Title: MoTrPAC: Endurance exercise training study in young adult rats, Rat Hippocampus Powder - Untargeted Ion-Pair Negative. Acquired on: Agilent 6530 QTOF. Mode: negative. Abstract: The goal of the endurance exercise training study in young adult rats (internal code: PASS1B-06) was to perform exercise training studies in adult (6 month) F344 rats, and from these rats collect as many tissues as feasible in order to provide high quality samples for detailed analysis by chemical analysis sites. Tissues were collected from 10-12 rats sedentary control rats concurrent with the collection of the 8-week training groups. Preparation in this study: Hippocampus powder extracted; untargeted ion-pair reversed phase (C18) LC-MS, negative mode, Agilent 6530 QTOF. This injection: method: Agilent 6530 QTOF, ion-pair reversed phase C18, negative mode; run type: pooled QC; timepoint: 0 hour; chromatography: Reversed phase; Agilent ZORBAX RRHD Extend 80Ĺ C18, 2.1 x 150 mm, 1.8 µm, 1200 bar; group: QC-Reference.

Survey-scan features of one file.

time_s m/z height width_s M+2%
408 185.043 1.1e3 15 -
408 659.095 1.1e3 4 -
408 507.034 1.1e3 23 -
408 615.074 1.1e3 6 -
408 719.094 9.8e2 7 -
408 669.122 9.5e2 4 -
408 647.062 9.4e2 8 -
408 659.052 9.3e2 9 -
408 413.057 8.8e2 4 -
408 591.042 8.7e2 4 -
408 467.109 8.0e2 5 -
408 699.049 7.5e2 5 -
409 495.076 2.3e3 5 -
409 471.040 2.0e3 7 -
409 1024.042 2.0e3 6 -
409 639.117 1.8e3 5 -
409 425.033 1.8e3 9 -
409 599.099 1.7e3 5 -
409 607.152 1.7e3 4 -
409 393.075 1.3e3 8 -
409 345.011 1.2e3 7 -
409 431.045 1.0e3 9 -
409 675.063 1.0e3 9 -
409 695.099 8.2e2 4 -
409 531.126 7.7e2 5 -
410 305.057 1.4e3 4 -
410 427.013 1.3e3 8 -
410 426.076 1.1e3 13 -
410 597.066 1.1e3 5 -
410 552.105 9.0e2 6 -
410 261.029 7.6e2 6 -
410 715.023 7.2e2 11 -
411 999.920 2.2e3 8 -
411 574.099 2.0e3 7 -
411 580.116 1.9e3 5 -
411 404.045 1.5e3 9 -
411 382.987 7.2e2 13 -
412 1001.920 2.1e3 6 -
412 78.920 1.9e3 8 -
412 629.114 1.8e3 10 -
412 755.098 1.5e3 6 -
412 829.139 1.2e3 5 -
412 300.043 1.2e3 14 -
412 799.067 1.2e3 9 -
412 807.155 1.1e3 5 -
412 777.079 1.1e3 10 -
412 427.984 9.8e2 9 -
412 510.012 9.0e2 12 -
412 671.072 8.7e2 6 -
412 1084.162 8.3e2 4 -
413 964.206 2.7e3 5 -
413 1002.151 2.3e3 6 -
413 1024.136 2.3e3 5 -
413 500.073 2.3e3 8 -
413 986.189 2.1e3 5 -
413 980.166 1.9e3 6 -
413 80.917 1.6e3 5 -
413 476.070 1.6e3 8 -
413 522.056 1.5e3 7 -
413 478.090 1.5e3 10 -
413 958.185 1.3e3 5 -
413 737.062 1.3e3 6 -
413 996.127 1.0e3 7 -
413 739.051 1.0e3 6 -
413 1030.151 1.0e3 5 -
413 713.045 9.9e2 5 -
413 596.082 9.9e2 6 -
413 867.082 8.1e2 7 -
413 1018.119 8.1e2 5 -
414 1008.170 2.0e3 5 -
414 410.061 1.8e3 9 -
414 166.019 1.7e3 6 -
414 552.056 1.6e3 10 -
414 350.041 1.2e3 15 -
414 695.074 9.1e2 7 -
414 136.892 7.6e2 7 -
415 163.897 2.1e3 7 -
415 426.030 2.0e3 10 -
415 165.895 1.7e3 9 -
415 512.049 1.1e3 10 -
416 508.029 2.3e3 7 -
416 189.040 1.4e3 9 -
416 509.021 9.0e2 9 -
416 630.120 7.8e2 7 -
417 486.047 2.2e3 10 -
417 549.026 1.7e3 24 -
417 588.983 7.2e2 11 -
418 432.043 1.1e3 13 -
418 500.961 1.0e3 10 -
418 458.974 8.8e2 9 -
418 631.028 8.5e2 13 -
419 1052.948 1.1e3 79 -
420 526.170 1.5e3 12 -
420 632.024 7.7e2 6 -
421 482.988 9.2e2 12 -
421 456.995 8.7e2 12 -
422 600.957 1.3e3 17 -
422 556.969 1.2e3 16 -
422 524.971 8.1e2 11 -
424 604.972 1.5e3 17 -
424 698.931 1.1e3 5 -
424 664.964 1.0e3 14 -
424 416.980 8.1e2 14 -
424 558.946 7.9e2 13 -
425 598.959 1.9e3 51 -
425 469.028 1.5e3 17 -
425 340.994 1.2e3 35 -
425 686.974 8.3e2 10 -
426 234.976 1.1e3 18 -
426 640.954 1.1e3 5 -
426 593.024 1.1e3 5 -
426 387.026 1.1e3 7 -
426 670.984 9.6e2 7 -
426 728.959 7.6e2 4 -
426 588.009 7.3e2 8 -
427 498.984 2.2e3 22 -
427 628.990 1.9e3 12 -
427 710.991 1.5e3 5 -
427 680.960 1.4e3 11 -
427 582.964 9.6e2 13 -
427 602.950 7.4e2 7 -
428 381.009 1.5e3 11 -
428 606.975 1.1e3 14 -
428 474.966 9.5e2 20 -
428 658.933 7.8e2 11 -
429 516.955 1.6e3 19 -
429 682.954 9.6e2 11 -
429 646.961 8.3e2 11 -
429 574.954 7.5e2 15 -
430 638.023 2.7e3 8 -
430 119.948 2.5e3 10 -
430 490.112 1.4e3 11 -
430 820.092 1.4e3 9 -
430 982.018 1.3e3 64 -
430 1062.017 1.3e3 9 -
430 816.033 1.2e3 8 -
430 648.199 1.1e3 85 -
430 742.019 1.1e3 7 -
430 778.039 1.0e3 10 -
430 930.095 8.7e2 7 -
430 117.929 7.5e2 13 -
431 954.614 2.8e3 6 -
431 782.061 2.8e3 8 -
431 826.106 2.3e3 8 -
431 766.087 1.7e3 9 -
431 842.073 1.7e3 9 -
431 1131.236 1.6e3 7 -
431 1012.631 1.5e3 6 -
431 774.102 1.5e3 5 -
431 965.605 1.2e3 6 -
431 655.997 1.2e3 9 -
431 924.073 1.2e3 8 -
431 701.998 1.2e3 8 -
431 902.093 1.1e3 8 -
431 963.156 1.1e3 6 -
431 788.127 1.0e3 6 -
431 892.123 1.0e3 7 -
431 121.944 9.4e2 11 -
431 841.980 9.4e2 7 -
431 601.077 9.4e2 9 -
431 598.010 8.3e2 6 -
431 1044.617 8.1e2 4 -
431 1027.128 7.7e2 6 -
431 864.051 7.2e2 9 -
432 612.070 1.8e3 6 -
432 578.027 1.7e3 6 -
432 1028.244 1.5e3 4 -
432 804.047 1.4e3 9 -
432 904.583 1.1e3 5 -
432 1175.201 1.1e3 9 -
432 962.599 1.0e3 5 -
432 848.090 9.7e2 5 -
432 1153.220 9.1e2 10 -
433 576.031 2.6e3 9 -
433 808.043 2.0e3 9 -
433 99.926 1.5e3 10 -
433 1064.625 1.2e3 5 -
433 1006.076 1.2e3 11 -
433 730.089 1.0e3 9 -
433 619.994 9.1e2 8 -
433 882.023 8.9e2 7 -
433 798.022 8.1e2 9 -
433 657.989 7.5e2 7 -
434 141.017 1.6e3 6 -
434 800.026 1.1e3 10 -
434 603.047 9.9e2 12 -
436 143.992 1.3e3 10 -
436 829.085 1.0e3 11 -
436 429.013 7.2e2 7 -
438 985.154 1.8e3 6 -
438 507.974 1.2e3 10 -
439 61.989 2.9e3 17 -
439 465.988 7.7e2 10 -
439 563.034 7.5e2 7 -
440 589.977 8.7e2 33 -
440 425.972 8.5e2 9 -
441 217.003 1.5e3 13 -
441 472.004 7.6e2 12 -
442 480.985 2.5e3 10 -
442 59.015 1.8e3 11 -
